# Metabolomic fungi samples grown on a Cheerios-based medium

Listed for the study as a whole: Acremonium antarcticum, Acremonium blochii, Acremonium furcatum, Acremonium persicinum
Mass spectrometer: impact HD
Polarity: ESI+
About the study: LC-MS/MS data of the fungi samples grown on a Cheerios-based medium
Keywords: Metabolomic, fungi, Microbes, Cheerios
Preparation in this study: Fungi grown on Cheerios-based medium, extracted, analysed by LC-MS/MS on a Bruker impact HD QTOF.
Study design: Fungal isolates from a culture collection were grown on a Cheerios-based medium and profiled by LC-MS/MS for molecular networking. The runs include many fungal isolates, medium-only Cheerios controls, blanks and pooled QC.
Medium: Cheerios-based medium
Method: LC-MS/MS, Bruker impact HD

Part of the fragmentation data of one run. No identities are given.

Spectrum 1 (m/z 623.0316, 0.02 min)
{"mz": [245.9371, 267.9426, 269.9375, 287.9480, 289.9463, 290.9298, 291.9391, 331.9538, 333.9500, 351.9606, 353.9577, 393.9727, 413.9760, 415.9721, 455.9859, 457.9833, 475.9928, 477.9898, 478.9899, 540.0067, 541.0117, 558.0156, 623.0328], "intensity": [7, 4, 6, 5, 10, 7, 5, 15, 6, 12, 7, 31, 18, 17, 22, 8, 27, 39, 5, 100, 13, 42, 72]}

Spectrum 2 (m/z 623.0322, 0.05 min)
{"mz": [289.9444, 291.9389, 331.9551, 351.9590, 353.9557, 393.9717, 395.9701, 413.9780, 415.9712, 455.9879, 457.9833, 475.9927, 477.9895, 540.0070, 541.0088, 558.0164, 559.0199, 623.0321], "intensity": [4, 5, 8, 5, 4, 13, 4, 10, 11, 18, 5, 14, 31, 87, 9, 33, 5, 100]}

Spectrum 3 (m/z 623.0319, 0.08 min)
{"mz": [269.9384, 274.9344, 287.9492, 289.9442, 329.9591, 331.9556, 333.9493, 351.9632, 353.9577, 393.9706, 413.9766, 415.9741, 455.9879, 457.9827, 475.9944, 477.9897, 478.9865, 540.0061, 541.0106, 558.0152, 623.0314], "intensity": [4, 4, 4, 6, 5, 9, 4, 11, 4, 14, 11, 13, 15, 4, 19, 35, 7, 72, 9, 23, 100]}

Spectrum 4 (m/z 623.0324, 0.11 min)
{"mz": [287.9464, 289.9442, 291.9397, 331.9535, 351.9600, 393.9724, 395.9692, 413.9807, 415.9717, 455.9890, 457.9810, 475.9927, 477.9904, 478.9957, 540.0066, 541.0083, 558.0158, 623.0326], "intensity": [4, 5, 4, 10, 8, 17, 4, 14, 13, 16, 5, 15, 28, 6, 76, 11, 33, 100]}

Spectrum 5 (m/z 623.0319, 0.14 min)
{"mz": [269.9383, 289.9438, 290.9285, 331.9565, 351.9602, 352.9478, 353.9557, 373.9675, 393.9727, 413.9782, 415.9727, 455.9900, 457.9839, 475.9940, 477.9892, 540.0060, 541.0106, 558.0168, 623.0325], "intensity": [6, 6, 4, 7, 6, 4, 4, 4, 17, 10, 11, 14, 5, 18, 29, 81, 14, 19, 100]}

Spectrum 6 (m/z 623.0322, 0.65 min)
{"mz": [125.9916, 274.9345, 289.9428, 329.9575, 331.9541, 333.9503, 351.9655, 353.9596, 373.9646, 391.9774, 393.9710, 395.9660, 413.9804, 415.9737, 455.9867, 457.9818, 475.9952, 477.9894, 478.9829, 540.0071, 541.0085, 558.0167, 623.0319], "intensity": [5, 4, 7, 5, 9, 4, 7, 6, 5, 5, 18, 6, 8, 14, 15, 6, 20, 35, 5, 89, 10, 28, 100]}

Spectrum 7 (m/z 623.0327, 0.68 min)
{"mz": [267.9414, 287.9520, 289.9480, 290.9285, 331.9543, 333.9511, 353.9579, 373.9676, 391.9774, 393.9726, 413.9775, 415.9719, 455.9875, 457.9844, 475.9935, 477.9886, 478.9830, 540.0067, 541.0127, 558.0172, 559.0226, 623.0315], "intensity": [3, 4, 6, 4, 10, 3, 4, 4, 3, 14, 10, 10, 14, 4, 15, 26, 4, 70, 7, 23, 4, 100]}

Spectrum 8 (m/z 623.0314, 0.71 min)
{"mz": [287.9496, 289.9420, 291.9381, 331.9548, 351.9614, 353.9597, 373.9643, 393.9712, 413.9758, 415.9723, 455.9923, 457.9832, 475.9930, 477.9893, 478.9927, 540.0052, 541.0071, 558.0165, 623.0311], "intensity": [4, 6, 4, 10, 9, 6, 5, 24, 11, 16, 12, 6, 22, 35, 4, 92, 13, 35, 100]}

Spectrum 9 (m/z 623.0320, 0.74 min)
{"mz": [289.9421, 290.9306, 311.9475, 331.9553, 333.9499, 351.9611, 353.9533, 373.9623, 393.9719, 413.9809, 415.9708, 455.9891, 457.9848, 475.9945, 477.9908, 540.0064, 541.0124, 558.0162, 559.0107, 623.0313], "intensity": [4, 5, 5, 8, 5, 5, 3, 5, 14, 9, 11, 11, 6, 18, 33, 74, 10, 25, 4, 100]}

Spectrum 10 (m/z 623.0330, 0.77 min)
{"mz": [289.9435, 331.9545, 333.9502, 351.9569, 353.9586, 393.9715, 413.9778, 415.9726, 455.9875, 457.9808, 475.9926, 477.9890, 478.9877, 540.0065, 541.0104, 558.0165, 623.0323], "intensity": [4, 10, 4, 4, 4, 17, 10, 11, 16, 5, 19, 32, 6, 88, 11, 26, 100]}

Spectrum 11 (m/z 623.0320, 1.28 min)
{"mz": [289.9438, 291.9413, 309.9543, 331.9575, 333.9471, 351.9643, 393.9722, 413.9759, 415.9759, 455.9872, 457.9833, 475.9921, 477.9908, 540.0069, 541.0117, 558.0188, 623.0316], "intensity": [7, 4, 4, 8, 5, 5, 19, 12, 12, 18, 8, 26, 40, 92, 11, 26, 100]}

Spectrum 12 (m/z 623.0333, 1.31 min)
{"mz": [289.9443, 331.9568, 349.9651, 351.9601, 353.9555, 373.9628, 393.9726, 411.9799, 413.9757, 415.9764, 455.9873, 457.9883, 475.9940, 477.9898, 478.9923, 540.0063, 541.0064, 558.0162, 559.0189, 623.0323], "intensity": [7, 9, 4, 10, 4, 4, 19, 4, 12, 11, 16, 4, 18, 36, 4, 90, 11, 28, 4, 100]}

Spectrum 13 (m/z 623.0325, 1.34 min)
{"mz": [269.9376, 287.9521, 289.9440, 331.9531, 351.9619, 352.9472, 353.9570, 373.9668, 393.9720, 395.9659, 413.9781, 415.9749, 455.9871, 457.9841, 475.9934, 477.9887, 478.9909, 540.0067, 541.0090, 558.0151, 559.0184, 623.0322], "intensity": [5, 4, 5, 13, 10, 5, 9, 5, 19, 4, 7, 16, 21, 6, 19, 34, 4, 84, 12, 25, 5, 100]}

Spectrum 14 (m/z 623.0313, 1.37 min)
{"mz": [247.9339, 287.9488, 289.9448, 331.9557, 351.9630, 353.9548, 373.9669, 393.9706, 395.9679, 413.9775, 415.9710, 455.9867, 456.9917, 475.9949, 477.9916, 540.0058, 541.0096, 558.0167, 559.0248, 623.0330], "intensity": [4, 6, 4, 6, 7, 4, 3, 17, 4, 11, 12, 14, 4, 17, 30, 78, 9, 24, 3, 100]}

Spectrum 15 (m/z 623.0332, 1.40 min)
{"mz": [247.9334, 269.9396, 289.9442, 331.9557, 351.9609, 371.9684, 393.9706, 413.9787, 415.9735, 455.9905, 457.9865, 475.9944, 477.9874, 540.0057, 541.0070, 558.0168, 559.0138, 623.0330], "intensity": [4, 4, 3, 8, 5, 4, 16, 12, 10, 13, 3, 17, 24, 66, 10, 26, 3, 100]}

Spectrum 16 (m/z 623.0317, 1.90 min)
{"mz": [287.9474, 289.9447, 290.9257, 291.9398, 311.9435, 329.9590, 331.9565, 333.9518, 351.9609, 373.9620, 393.9735, 413.9776, 415.9730, 455.9875, 457.9810, 475.9939, 477.9893, 478.9898, 540.0076, 541.0099, 558.0153, 559.0193, 623.0325], "intensity": [4, 7, 4, 4, 4, 5, 6, 3, 6, 5, 16, 12, 8, 14, 4, 16, 31, 4, 81, 10, 23, 4, 100]}

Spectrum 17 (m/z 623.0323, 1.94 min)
{"mz": [287.9477, 289.9458, 290.9282, 331.9557, 333.9485, 351.9614, 353.9588, 393.9725, 395.9675, 413.9752, 415.9727, 455.9884, 457.9830, 475.9915, 477.9905, 540.0056, 541.0100, 558.0168, 623.0325], "intensity": [6, 4, 4, 10, 4, 6, 5, 13, 4, 10, 10, 16, 6, 20, 31, 80, 11, 31, 100]}

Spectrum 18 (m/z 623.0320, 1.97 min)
{"mz": [245.9414, 269.9414, 289.9431, 290.9290, 329.9564, 331.9550, 351.9627, 393.9723, 395.9646, 413.9781, 415.9726, 416.9567, 455.9846, 457.9810, 475.9949, 477.9900, 540.0064, 541.0138, 558.0180, 559.0239, 623.0322], "intensity": [4, 4, 7, 4, 3, 7, 5, 22, 4, 9, 14, 4, 16, 7, 16, 31, 77, 10, 30, 4, 100]}

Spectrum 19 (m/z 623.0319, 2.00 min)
{"mz": [269.9355, 289.9456, 291.9379, 331.9522, 333.9467, 351.9610, 353.9567, 393.9708, 395.9665, 413.9786, 415.9745, 455.9893, 457.9835, 475.9949, 477.9887, 478.9856, 540.0075, 541.0072, 558.0162, 559.0151, 623.0321], "intensity": [6, 5, 5, 8, 4, 7, 6, 18, 5, 12, 12, 18, 6, 14, 32, 4, 92, 12, 30, 4, 100]}

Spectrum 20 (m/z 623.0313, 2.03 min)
{"mz": [287.9500, 289.9413, 311.9513, 329.9592, 331.9558, 352.9458, 353.9613, 373.9615, 391.9761, 393.9730, 413.9771, 415.9757, 455.9897, 457.9830, 475.9951, 477.9897, 540.0067, 541.0079, 558.0188, 559.0178, 623.0331], "intensity": [4, 6, 4, 4, 9, 4, 4, 3, 4, 18, 9, 12, 19, 5, 19, 30, 81, 11, 27, 5, 100]}

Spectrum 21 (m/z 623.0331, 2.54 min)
{"mz": [247.9329, 289.9433, 309.9518, 331.9547, 353.9599, 373.9662, 393.9714, 413.9771, 415.9735, 455.9904, 457.9855, 475.9956, 477.9906, 478.9917, 540.0075, 541.0065, 558.0192, 623.0318], "intensity": [4, 5, 4, 8, 4, 6, 15, 10, 8, 10, 8, 20, 34, 4, 83, 7, 31, 100]}

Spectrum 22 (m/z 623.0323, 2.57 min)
{"mz": [125.9918, 204.9763, 289.9427, 290.9297, 331.9534, 351.9593, 393.9719, 413.9782, 415.9741, 455.9841, 457.9765, 475.9959, 477.9884, 478.9934, 496.0074, 540.0062, 541.0093, 558.0181, 623.0327], "intensity": [5, 4, 9, 4, 4, 9, 15, 9, 13, 11, 4, 16, 28, 4, 4, 81, 11, 26, 100]}

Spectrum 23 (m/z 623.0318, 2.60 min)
{"mz": [287.9475, 289.9456, 291.9436, 329.9594, 331.9550, 351.9589, 373.9653, 393.9716, 395.9703, 413.9788, 415.9699, 455.9898, 457.9895, 475.9918, 477.9879, 478.9916, 540.0067, 541.0093, 558.0154, 602.0305, 623.0328], "intensity": [5, 8, 4, 4, 10, 8, 4, 14, 4, 9, 14, 13, 5, 19, 34, 5, 85, 11, 24, 4, 100]}

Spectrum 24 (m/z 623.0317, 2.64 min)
{"mz": [287.9492, 289.9461, 331.9571, 333.9517, 351.9616, 352.9459, 353.9577, 393.9706, 395.9731, 413.9782, 415.9726, 455.9873, 457.9855, 475.9959, 477.9892, 540.0063, 541.0143, 558.0167, 623.0305], "intensity": [5, 4, 8, 5, 7, 5, 4, 12, 4, 10, 7, 13, 8, 18, 27, 89, 10, 26, 100]}

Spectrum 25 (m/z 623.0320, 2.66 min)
{"mz": [274.9337, 287.9455, 289.9432, 290.9250, 291.9401, 329.9596, 331.9547, 351.9619, 373.9661, 393.9698, 395.9665, 413.9769, 415.9745, 455.9913, 457.9847, 475.9941, 477.9899, 478.9868, 540.0073, 541.0088, 542.0086, 558.0135, 623.0325], "intensity": [4, 4, 5, 4, 4, 4, 11, 7, 5, 16, 4, 16, 14, 15, 9, 22, 30, 4, 79, 11, 4, 28, 100]}

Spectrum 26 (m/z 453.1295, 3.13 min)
{"mz": [237.1112, 267.1144, 303.0992, 304.1010, 453.1304], "intensity": [6, 5, 100, 16, 54]}

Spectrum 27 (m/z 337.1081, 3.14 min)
{"mz": [118.0672, 123.0847, 130.0662, 132.0596, 149.0615, 150.0249, 165.0670, 166.0670, 169.9789, 178.0576, 206.0345, 229.0063, 241.0055, 249.1123, 257.9960, 274.9995, 335.1859], "intensity": [5, 6, 6, 10, 5, 4, 74, 4, 8, 5, 8, 5, 11, 4, 25, 100, 7]}

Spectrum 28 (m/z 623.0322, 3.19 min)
{"mz": [287.9497, 289.9422, 291.9424, 331.9571, 351.9566, 352.9449, 393.9724, 413.9730, 415.9728, 455.9863, 457.9860, 475.9955, 477.9897, 540.0065, 541.0111, 558.0175, 623.0318], "intensity": [4, 6, 5, 7, 5, 5, 19, 15, 10, 13, 7, 19, 39, 88, 11, 27, 100]}

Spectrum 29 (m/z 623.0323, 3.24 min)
{"mz": [204.9796, 289.9443, 331.9585, 351.9606, 393.9763, 411.9846, 413.9724, 415.9772, 455.9879, 457.9809, 475.9965, 477.9897, 540.0062, 541.0115, 558.0172, 623.0328], "intensity": [4, 5, 10, 6, 13, 5, 12, 8, 15, 4, 18, 30, 91, 11, 28, 100]}

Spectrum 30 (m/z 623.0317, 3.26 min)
{"mz": [287.9491, 289.9435, 331.9533, 333.9576, 349.9651, 351.9606, 353.9578, 373.9655, 393.9710, 413.9772, 415.9731, 455.9892, 457.9818, 475.9965, 477.9893, 478.9878, 540.0063, 541.0098, 558.0165, 623.0328], "intensity": [4, 5, 8, 4, 5, 6, 5, 4, 10, 10, 8, 13, 5, 14, 27, 6, 74, 13, 23, 100]}

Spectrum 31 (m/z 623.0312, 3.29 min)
{"mz": [287.9518, 289.9443, 290.9283, 331.9549, 351.9594, 353.9577, 393.9723, 413.9779, 415.9750, 455.9862, 457.9858, 475.9956, 477.9889, 478.9909, 540.0057, 541.0110, 558.0168, 623.0330], "intensity": [4, 6, 4, 5, 7, 6, 17, 14, 9, 13, 4, 15, 33, 4, 80, 9, 32, 100]}

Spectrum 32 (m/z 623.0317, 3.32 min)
{"mz": [269.9368, 289.9431, 331.9528, 333.9546, 351.9624, 393.9703, 395.9669, 413.9795, 415.9742, 416.9622, 455.9866, 457.9823, 475.9954, 477.9891, 540.0069, 541.0104, 558.0162, 559.0201, 623.0324], "intensity": [4, 6, 6, 5, 5, 22, 3, 13, 11, 4, 16, 5, 16, 31, 77, 8, 27, 6, 100]}

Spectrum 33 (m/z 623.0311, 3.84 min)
{"mz": [125.9943, 137.0587, 269.9370, 287.9476, 290.9246, 291.9380, 331.9548, 351.9621, 353.9554, 371.9697, 373.9695, 393.9728, 413.9761, 415.9699, 455.9826, 475.9940, 477.9879, 540.0046, 541.0071, 558.0170, 559.0191, 623.0318], "intensity": [4, 6, 4, 6, 4, 4, 10, 9, 4, 4, 4, 15, 11, 11, 9, 14, 29, 76, 9, 27, 4, 100]}

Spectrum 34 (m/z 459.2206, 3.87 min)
{"mz": [109.0654, 110.0720, 113.0610, 123.0425, 163.1152, 169.0890, 179.0697, 181.0833, 183.0621, 183.0905, 185.1070, 193.0842, 197.0791, 197.1102, 198.1157, 211.0940, 237.1106, 269.1356, 297.1348, 323.1501, 339.1889, 381.2043, 382.1963, 385.2034, 386.2074, 399.2195, 440.2361, 457.2594], "intensity": [10, 6, 6, 10, 8, 6, 6, 5, 6, 9, 11, 5, 6, 6, 6, 8, 6, 4, 5, 6, 5, 5, 7, 100, 25, 9, 5, 15]}

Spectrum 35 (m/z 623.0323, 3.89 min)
{"mz": [168.0024, 197.0811, 248.9834, 289.9463, 290.9266, 291.9421, 295.1510, 331.9564, 351.9586, 353.9531, 393.9707, 411.9873, 413.9770, 415.9695, 455.9885, 457.9868, 475.9932, 477.9908, 478.9857, 540.0052, 541.0110, 558.0153, 623.0324], "intensity": [4, 4, 4, 6, 5, 4, 3, 8, 7, 3, 17, 4, 12, 10, 11, 4, 15, 25, 3, 75, 9, 25, 100]}

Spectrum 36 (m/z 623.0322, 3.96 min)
{"mz": [289.9459, 290.9238, 291.9375, 331.9539, 351.9620, 373.9638, 393.9687, 395.9699, 413.9756, 415.9743, 455.9840, 457.9832, 475.9933, 477.9883, 540.0076, 541.0101, 558.0156, 559.0233, 623.0317], "intensity": [9, 5, 4, 7, 8, 5, 18, 4, 10, 10, 15, 6, 18, 23, 81, 10, 22, 4, 100]}

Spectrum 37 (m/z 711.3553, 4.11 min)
{"mz": [123.0409, 125.0613, 137.0578, 181.0817, 195.0976, 209.0803, 223.0968, 237.1098, 267.1225, 277.1758, 283.1183, 285.1323, 295.1220, 295.1552, 297.1338, 307.1562, 323.1507, 325.1637, 349.1574, 367.1739, 368.1765, 369.1841, 379.2089, 385.1733, 397.1872, 409.1836, 411.1943, 425.1781], "intensity": [10, 5, 5, 6, 5, 14, 9, 8, 8, 5, 7, 5, 5, 7, 5, 5, 6, 8, 6, 100, 16, 6, 4, 5, 5, 5, 4, 5]}

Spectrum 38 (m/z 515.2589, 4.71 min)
{"mz": [95.0481, 97.0662, 99.0464, 115.0811, 121.1011, 123.0423, 123.0826, 124.0468, 137.0600, 138.0611, 165.0516, 177.0895, 177.1259, 179.0675, 179.1053, 181.0839, 195.1007, 197.0773, 197.1155, 209.0818, 237.1109, 239.0874, 267.1224, 268.1232, 269.1356, 311.1463, 513.3046, 515.2615], "intensity": [5, 8, 4, 4, 6, 7, 7, 8, 11, 5, 4, 6, 5, 8, 5, 17, 9, 6, 4, 4, 4, 4, 12, 7, 6, 5, 5, 100]}

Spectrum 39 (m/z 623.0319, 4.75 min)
{"mz": [123.0422, 123.0832, 195.1015, 248.9820, 287.9472, 290.9289, 295.1497, 309.9526, 331.9559, 351.9619, 353.9546, 391.9769, 393.9724, 395.9667, 413.9773, 415.9738, 455.9883, 457.9863, 475.9968, 477.9855, 478.9905, 540.0042, 541.0099, 558.0181, 623.0311], "intensity": [6, 4, 4, 5, 6, 4, 5, 4, 8, 4, 4, 4, 16, 4, 12, 9, 17, 8, 16, 26, 4, 79, 9, 27, 100]}

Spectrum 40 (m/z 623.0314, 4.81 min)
{"mz": [123.0424, 125.9946, 137.0579, 139.0768, 197.0752, 207.0651, 209.0775, 269.9354, 291.1310, 307.1546, 331.9550, 351.9628, 353.9589, 393.9718, 395.9683, 413.9803, 415.9721, 455.9886, 457.9919, 475.9922, 476.9964, 477.9920, 540.0060, 541.0125, 558.0193, 559.0179, 602.0135, 623.0316], "intensity": [6, 3, 4, 3, 5, 7, 4, 4, 3, 4, 11, 6, 4, 15, 3, 5, 11, 8, 3, 17, 3, 28, 64, 9, 24, 5, 3, 100]}

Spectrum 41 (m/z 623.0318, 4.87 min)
{"mz": [123.0421, 123.0826, 163.0764, 209.0809, 223.0951, 237.1093, 251.1225, 287.9464, 289.9367, 309.1349, 329.9606, 331.9575, 351.9615, 352.9443, 393.9716, 395.9649, 413.9807, 415.9728, 455.9848, 457.9817, 475.9938, 477.9889, 540.0063, 541.0095, 558.0174, 623.0342], "intensity": [5, 8, 4, 6, 4, 4, 4, 4, 4, 4, 5, 9, 4, 3, 18, 5, 9, 8, 14, 4, 18, 21, 75, 8, 23, 100]}

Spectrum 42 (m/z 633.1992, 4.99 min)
{"mz": [99.0474, 115.9901, 123.0418, 123.0825, 136.0399, 137.0620, 157.0948, 181.0847, 183.0608, 195.1020, 209.0786, 241.0077, 251.1272, 253.1080, 255.1204, 274.9998, 276.9977, 287.0005, 288.0045, 288.9959, 295.1528, 305.0104, 306.0112, 307.0083, 309.0049, 311.1511, 319.2304, 571.2502], "intensity": [7, 18, 10, 19, 100, 9, 7, 10, 7, 14, 8, 8, 17, 7, 15, 36, 11, 31, 7, 19, 8, 63, 11, 57, 8, 10, 9, 7]}

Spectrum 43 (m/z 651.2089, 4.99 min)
{"mz": [99.0459, 123.0416, 123.0810, 136.0406, 137.0504, 165.0638, 181.0846, 197.0787, 209.0770, 209.1909, 241.0056, 243.0025, 251.1257, 253.1063, 255.1210, 255.1955, 275.0002, 276.0039, 276.9958, 278.0001, 287.0014, 288.9998, 305.0102, 307.0075, 323.1456, 339.1458, 355.1993, 379.1677], "intensity": [10, 8, 9, 52, 13, 16, 10, 9, 9, 17, 13, 12, 9, 8, 8, 17, 100, 17, 61, 8, 22, 13, 72, 25, 10, 8, 11, 9]}

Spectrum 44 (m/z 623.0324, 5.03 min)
{"mz": [109.0648, 123.0437, 123.0823, 137.0562, 237.1111, 251.1255, 267.1234, 287.9478, 289.9445, 323.1513, 331.9515, 333.9517, 341.1617, 351.9624, 365.1961, 367.1778, 393.9696, 413.9775, 415.9735, 455.9895, 475.9948, 477.9854, 540.0068, 541.0128, 558.0163, 559.0179, 621.4204, 623.0319], "intensity": [6, 8, 7, 7, 5, 7, 5, 6, 5, 6, 7, 6, 6, 8, 5, 5, 16, 8, 7, 13, 16, 25, 80, 8, 29, 5, 6, 100]}

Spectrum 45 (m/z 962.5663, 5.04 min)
{"mz": [211.1452, 270.1446, 296.1957, 355.1997, 356.2021, 390.2119, 408.2244, 409.2838, 440.2534, 441.2527, 454.2642, 455.2746, 456.2818, 537.3390, 568.3044, 653.3610, 654.3633, 665.3946, 666.4044, 738.4153, 739.4153, 816.4973, 817.5006, 818.5079, 823.4655, 824.4744, 825.4819, 910.4903], "intensity": [5, 7, 14, 41, 6, 5, 6, 12, 48, 9, 12, 5, 9, 9, 8, 34, 19, 11, 5, 39, 14, 100, 58, 8, 37, 21, 8, 6]}

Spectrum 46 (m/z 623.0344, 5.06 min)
{"mz": [123.0429, 123.0810, 137.0578, 157.0879, 197.0799, 211.0945, 269.9389, 279.1205, 287.9449, 289.9459, 327.1446, 331.9514, 351.9624, 393.9701, 395.9630, 413.9825, 415.9707, 455.9917, 457.9804, 475.9922, 477.0031, 477.9899, 519.9960, 540.0084, 541.0092, 558.0173, 621.4141, 623.0321], "intensity": [5, 5, 4, 4, 6, 7, 6, 4, 4, 4, 6, 6, 8, 14, 5, 8, 12, 16, 5, 20, 5, 32, 4, 91, 12, 34, 16, 100]}

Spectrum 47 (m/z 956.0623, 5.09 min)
{"mz": [137.0596, 197.0774, 242.1541, 270.1435, 282.1845, 355.1985, 356.2014, 369.1925, 395.2705, 408.2260, 440.2502, 441.2544, 454.2669, 455.2674, 523.3295, 568.3081, 651.3859, 652.4045, 653.3582, 654.3589, 738.4136, 739.4217, 802.4813, 803.4840, 804.4827, 823.4668, 824.4688, 910.4877], "intensity": [10, 9, 7, 16, 18, 38, 8, 8, 15, 11, 70, 13, 20, 8, 15, 8, 23, 12, 43, 14, 33, 18, 100, 60, 14, 44, 14, 7]}

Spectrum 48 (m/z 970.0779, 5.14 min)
{"mz": [270.1465, 296.1988, 355.1991, 356.2024, 371.2282, 408.2252, 409.2844, 454.2663, 455.2680, 456.2790, 537.3466, 582.3193, 583.3271, 665.3963, 667.3795, 668.3819, 669.3855, 752.4324, 753.4323, 816.4989, 817.5025, 818.5082, 837.4844, 838.4841, 839.4901, 924.5187], "intensity": [12, 20, 48, 14, 4, 7, 7, 75, 20, 8, 8, 6, 4, 6, 37, 9, 4, 35, 14, 100, 49, 14, 42, 14, 5, 8]}

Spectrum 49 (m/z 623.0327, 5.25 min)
{"mz": [123.0423, 123.0832, 137.0570, 181.0840, 237.1111, 245.9382, 251.1291, 279.1200, 289.9449, 291.9399, 295.1537, 323.1478, 329.9625, 331.9543, 333.9546, 351.9637, 352.9487, 393.9737, 413.9827, 415.9693, 455.9854, 475.9951, 477.9892, 478.9882, 540.0054, 541.0129, 558.0173, 623.0322], "intensity": [7, 6, 5, 8, 9, 5, 4, 5, 6, 4, 7, 7, 5, 11, 5, 10, 4, 20, 8, 9, 20, 11, 39, 7, 100, 10, 32, 97]}

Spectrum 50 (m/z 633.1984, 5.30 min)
{"mz": [106.0423, 115.9908, 132.0586, 136.0401, 137.0427, 177.0684, 209.1899, 241.0070, 243.0046, 274.9991, 276.9975, 286.9998, 288.9991, 305.0106, 306.0119, 307.0085], "intensity": [9, 8, 5, 100, 7, 11, 4, 20, 9, 22, 10, 39, 18, 33, 6, 20]}

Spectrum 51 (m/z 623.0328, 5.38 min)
{"mz": [121.0630, 123.0429, 137.0590, 181.0851, 193.0835, 197.0795, 209.0818, 235.1334, 265.1057, 267.1170, 287.9539, 289.9424, 307.1508, 309.1377, 323.1498, 331.9549, 351.9568, 393.9714, 413.9780, 415.9717, 455.9884, 457.9871, 475.9923, 477.9887, 540.0067, 542.0140, 558.0160, 623.0323], "intensity": [6, 8, 5, 6, 6, 8, 7, 6, 5, 4, 6, 6, 5, 5, 8, 10, 11, 25, 15, 10, 16, 7, 20, 24, 82, 4, 26, 100]}
